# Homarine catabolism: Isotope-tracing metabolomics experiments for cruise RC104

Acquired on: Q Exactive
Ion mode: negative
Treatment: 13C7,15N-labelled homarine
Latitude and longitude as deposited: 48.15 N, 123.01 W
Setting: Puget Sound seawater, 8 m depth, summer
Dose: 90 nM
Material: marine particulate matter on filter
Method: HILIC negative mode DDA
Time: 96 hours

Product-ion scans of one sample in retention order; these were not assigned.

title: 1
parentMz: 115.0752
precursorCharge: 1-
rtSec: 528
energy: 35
masses: [115.0753, 73.0395, 74.9926, 71.0126, 59.0126, 71.0490, 96.9030, 77.0356, 57.0143, 81.0635, 50.0593]
heights: [999, 221, 191, 161, 148, 129, 70, 66, 65, 60, 59]

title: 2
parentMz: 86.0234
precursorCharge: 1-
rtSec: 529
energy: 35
masses: [86.0234, 52.0149, 66.9013, 64.0952, 76.0308, 72.9403]
heights: [999, 127, 121, 118, 110, 106]

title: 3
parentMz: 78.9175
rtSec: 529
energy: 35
masses: [78.9176]
heights: [999]

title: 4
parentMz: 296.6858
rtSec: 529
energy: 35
masses: [296.6866, 80.9156, 78.9176]
heights: [999, 392, 316]

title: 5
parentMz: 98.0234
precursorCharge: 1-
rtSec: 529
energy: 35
masses: [98.0235, 79.0543, 95.9790, 60.9109]
heights: [999, 52, 44, 42]

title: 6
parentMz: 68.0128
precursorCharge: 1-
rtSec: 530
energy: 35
masses: [68.0129, 50.0024, 65.9972]
heights: [999, 381, 27]

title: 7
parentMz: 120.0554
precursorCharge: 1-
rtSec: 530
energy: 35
masses: [120.0556, 80.9156, 79.0289, 65.9973, 65.0134, 112.0261, 63.0201, 117.1422, 116.1112, 61.9713, 60.0854]
heights: [999, 84, 28, 20, 19, 16, 14, 14, 14, 14, 14]

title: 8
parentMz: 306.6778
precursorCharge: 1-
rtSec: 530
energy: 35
masses: [306.6775, 80.9156, 78.9176, 202.8203, 226.8868, 219.7914]
heights: [999, 697, 398, 64, 34, 22]

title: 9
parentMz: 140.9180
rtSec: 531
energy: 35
masses: [74.9925, 78.9176, 111.8837, 131.1468, 111.1440, 128.9801]
heights: [999, 375, 192, 187, 182, 176]

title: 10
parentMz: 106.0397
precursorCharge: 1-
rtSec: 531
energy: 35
masses: [106.0398, 65.0133, 64.0180, 59.9953, 99.0223, 54.9574]
heights: [999, 146, 100, 48, 5, 5]

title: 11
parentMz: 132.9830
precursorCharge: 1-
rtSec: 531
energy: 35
masses: [132.9832, 66.0085, 93.0001, 74.9925, 91.0290, 65.0133, 106.0397, 74.9895, 78.0084, 92.0323, 82.0398, 90.0084, 87.0439, 67.0288, 100.9700, 115.0208, 92.0243, 68.0239]
heights: [999, 250, 194, 87, 76, 68, 65, 41, 27, 24, 23, 17, 15, 15, 15, 15, 13, 12]

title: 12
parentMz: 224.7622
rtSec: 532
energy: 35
masses: [224.7623, 80.9155, 78.9176]
heights: [999, 80, 24]

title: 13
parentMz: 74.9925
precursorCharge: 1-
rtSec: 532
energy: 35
masses: [74.9925, 59.9660]
heights: [999, 5]

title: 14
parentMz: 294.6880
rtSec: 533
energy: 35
masses: [294.6886, 78.9176, 80.9156]
heights: [999, 418, 203]

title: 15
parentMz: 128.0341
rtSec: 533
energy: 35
masses: [128.0341, 82.0285, 81.6175, 68.2176, 56.3751, 52.5753]
heights: [999, 25, 15, 12, 11, 11]

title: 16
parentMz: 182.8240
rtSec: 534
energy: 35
masses: [182.8242, 80.9156, 78.9176]
heights: [999, 590, 576]

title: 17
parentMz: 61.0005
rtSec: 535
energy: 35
masses: [60.9919]
heights: [999]

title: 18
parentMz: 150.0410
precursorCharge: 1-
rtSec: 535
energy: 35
masses: [133.0145, 150.0411, 126.0297, 108.0191, 107.0351, 66.0085]
heights: [999, 542, 187, 75, 75, 33]

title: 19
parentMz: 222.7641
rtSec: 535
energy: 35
masses: [222.7642, 78.9176, 80.9155]
heights: [999, 63, 40]

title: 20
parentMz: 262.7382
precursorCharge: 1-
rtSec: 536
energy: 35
masses: [262.7384, 78.9176, 80.9156]
heights: [999, 290, 158]

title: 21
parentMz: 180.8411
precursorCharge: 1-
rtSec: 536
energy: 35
masses: [180.8412, 78.9176, 99.9246, 80.9156]
heights: [999, 516, 182, 39]

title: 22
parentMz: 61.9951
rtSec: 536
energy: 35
masses: [61.9871, 61.9951]
heights: [999, 261]

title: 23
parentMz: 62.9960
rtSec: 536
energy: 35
masses: [62.9961]
heights: [999]

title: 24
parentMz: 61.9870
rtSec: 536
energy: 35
masses: [61.9872, 61.9952]
heights: [999, 260]

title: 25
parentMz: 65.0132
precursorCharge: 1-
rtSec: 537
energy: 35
masses: [65.0133, 64.0054, 64.9690, 64.9786, 64.9885]
heights: [999, 23, 16, 6, 6]

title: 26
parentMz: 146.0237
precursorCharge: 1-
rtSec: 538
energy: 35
masses: [146.0238, 74.0236, 105.0445, 81.0446, 119.0240, 84.0443, 56.8929, 70.9772, 69.0803]
heights: [999, 147, 128, 115, 72, 40, 34, 33, 31]

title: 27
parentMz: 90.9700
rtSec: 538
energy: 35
masses: [90.9701, 50.0024, 74.9895, 64.0181, 59.9661, 75.9609, 65.0133, 59.0126]
heights: [999, 179, 165, 43, 25, 23, 21, 13]

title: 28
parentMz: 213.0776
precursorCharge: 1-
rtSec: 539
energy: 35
masses: [213.0780, 64.9690, 149.1155, 63.9612, 147.0998, 142.0040, 93.0527, 141.0005, 136.0426, 92.0493, 157.0154, 156.0115, 148.1124, 65.9684, 137.0465, 66.9648]
heights: [999, 222, 119, 114, 80, 44, 38, 37, 31, 30, 18, 18, 17, 15, 15, 9]

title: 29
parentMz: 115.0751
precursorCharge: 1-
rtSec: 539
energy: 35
masses: [115.0753, 73.0396, 71.0126, 71.0490, 74.9925, 59.0127, 53.9383]
heights: [999, 199, 136, 123, 101, 96, 56]

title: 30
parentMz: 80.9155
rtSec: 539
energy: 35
masses: [80.9156]
heights: [999]

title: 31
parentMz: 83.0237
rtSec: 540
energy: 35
masses: [83.0238, 66.9580, 65.0133, 73.0155]
heights: [999, 52, 10, 5]

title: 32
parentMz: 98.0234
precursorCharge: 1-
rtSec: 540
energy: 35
masses: [98.0235, 95.9788, 62.9142]
heights: [999, 50, 40]

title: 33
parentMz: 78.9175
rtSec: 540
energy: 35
masses: [78.9176]
heights: [999]

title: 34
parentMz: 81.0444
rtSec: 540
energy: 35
masses: [80.9155]
heights: [999]

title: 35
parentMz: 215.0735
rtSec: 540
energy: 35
masses: [215.0735, 66.9648, 149.1155, 65.9570, 147.0998, 143.9997, 142.9963, 144.0080, 93.0526, 138.0384, 92.0493, 159.0105, 79.9561, 158.0073, 78.9176, 139.0417, 80.9156, 136.9902]
heights: [999, 245, 130, 118, 91, 47, 46, 46, 44, 28, 27, 20, 18, 18, 18, 12, 10, 10]

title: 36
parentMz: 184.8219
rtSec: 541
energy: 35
masses: [80.9156, 184.8222]
heights: [999, 894]

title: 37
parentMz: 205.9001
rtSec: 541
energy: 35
masses: [80.9155, 78.9176, 160.8420, 166.0535]
heights: [999, 958, 242, 76]

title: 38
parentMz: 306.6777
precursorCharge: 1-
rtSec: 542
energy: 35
masses: [306.6776, 80.9156, 78.9176, 202.8201]
heights: [999, 687, 383, 33]

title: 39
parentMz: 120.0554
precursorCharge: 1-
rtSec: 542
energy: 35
masses: [120.0555, 80.9155, 79.0290, 65.0133, 50.9099]
heights: [999, 55, 33, 33, 15]

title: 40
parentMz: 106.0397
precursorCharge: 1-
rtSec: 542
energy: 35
masses: [106.0398, 65.0133, 64.0180, 59.9953, 87.8707, 59.0662, 57.0118]
heights: [999, 139, 117, 57, 6, 5, 5]

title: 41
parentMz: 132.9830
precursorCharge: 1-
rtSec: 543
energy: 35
masses: [132.9832, 93.0001, 74.9925, 66.0085, 106.0397, 65.0132, 74.9895, 91.0289, 78.0085, 103.9189, 92.0320, 67.0288, 50.0023, 83.9159]
heights: [999, 114, 84, 75, 31, 31, 31, 27, 21, 16, 16, 14, 9, 9]

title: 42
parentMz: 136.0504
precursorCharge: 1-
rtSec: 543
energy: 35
masses: [78.9176, 136.0507, 63.9613, 80.9638, 109.0396, 65.0133, 93.0445, 79.0751, 50.0274]
heights: [999, 151, 111, 93, 89, 85, 83, 73, 72]

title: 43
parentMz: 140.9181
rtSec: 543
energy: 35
masses: [74.9925, 78.9176, 79.9222, 67.8904, 112.8903, 68.0866, 52.9915, 60.9219]
heights: [999, 418, 172, 160, 159, 148, 140, 136]

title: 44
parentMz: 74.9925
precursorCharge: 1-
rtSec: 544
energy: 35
masses: [74.9925, 59.9661]
heights: [999, 8]

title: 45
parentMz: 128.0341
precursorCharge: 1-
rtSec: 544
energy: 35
masses: [128.0341, 82.0286, 79.9560, 107.9141]
heights: [999, 29, 17, 13]

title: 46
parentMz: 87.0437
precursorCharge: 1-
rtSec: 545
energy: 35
masses: [87.0439, 64.2546, 79.7299, 66.4578, 60.6416, 57.2693, 79.7837, 53.7836, 72.9720, 59.0958]
heights: [999, 49, 46, 43, 42, 42, 41, 41, 40, 37]

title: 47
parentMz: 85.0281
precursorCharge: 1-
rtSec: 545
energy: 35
masses: [85.0282, 68.9550, 70.9199]
heights: [999, 343, 145]

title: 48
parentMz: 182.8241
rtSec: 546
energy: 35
masses: [182.8241, 80.9156, 78.9176]
heights: [999, 584, 559]

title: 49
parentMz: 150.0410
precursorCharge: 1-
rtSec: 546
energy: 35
masses: [133.0145, 150.0411, 126.0297, 108.0191, 107.0351, 67.0289, 109.0395, 108.0555, 66.0085]
heights: [999, 531, 185, 116, 68, 67, 46, 44, 35]

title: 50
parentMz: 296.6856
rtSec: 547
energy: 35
masses: [296.6866, 80.9156, 78.9176]
heights: [999, 391, 298]

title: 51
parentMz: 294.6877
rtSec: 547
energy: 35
masses: [294.6884, 78.9176, 80.9156]
heights: [999, 413, 196]

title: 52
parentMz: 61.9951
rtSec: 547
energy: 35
masses: [61.9871, 61.9951]
heights: [999, 235]

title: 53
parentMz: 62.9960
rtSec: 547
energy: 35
masses: [62.9961]
heights: [999]

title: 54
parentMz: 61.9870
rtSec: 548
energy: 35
masses: [61.9871, 61.9951]
heights: [999, 232]

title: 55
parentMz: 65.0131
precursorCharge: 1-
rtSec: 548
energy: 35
masses: [65.0133, 64.0054, 64.9690]
heights: [999, 21, 14]

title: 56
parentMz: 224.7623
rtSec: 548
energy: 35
masses: [224.7623, 80.9156, 78.9176]
heights: [999, 75, 21]

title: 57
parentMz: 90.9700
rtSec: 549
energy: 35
masses: [90.9701, 74.9895, 50.0024, 64.0181, 75.9609, 59.9661, 59.0126, 64.0055, 65.0133, 86.8845, 55.9951, 63.9267, 73.0752]
heights: [999, 154, 112, 32, 21, 15, 13, 12, 10, 8, 8, 8, 7]

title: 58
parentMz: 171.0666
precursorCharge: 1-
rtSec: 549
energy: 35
masses: [96.9588, 171.0667, 65.0133, 144.0556, 80.9156, 105.0446, 130.0401, 89.0132, 127.0751, 81.0445, 129.0448, 106.0398, 65.9972, 117.0449, 156.0432, 160.0277, 79.8811]
heights: [999, 655, 302, 288, 220, 182, 160, 147, 83, 82, 78, 56, 37, 36, 34, 34, 30]

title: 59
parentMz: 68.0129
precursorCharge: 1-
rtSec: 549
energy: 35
masses: [68.0129, 50.0024, 65.9972]
heights: [999, 360, 35]

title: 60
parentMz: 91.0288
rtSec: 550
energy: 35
masses: [91.0289, 74.9895, 50.0024, 75.9609, 64.0181, 59.9661, 59.0126, 65.0133, 72.9989, 73.0668]
heights: [999, 359, 199, 71, 60, 55, 23, 23, 20, 15]
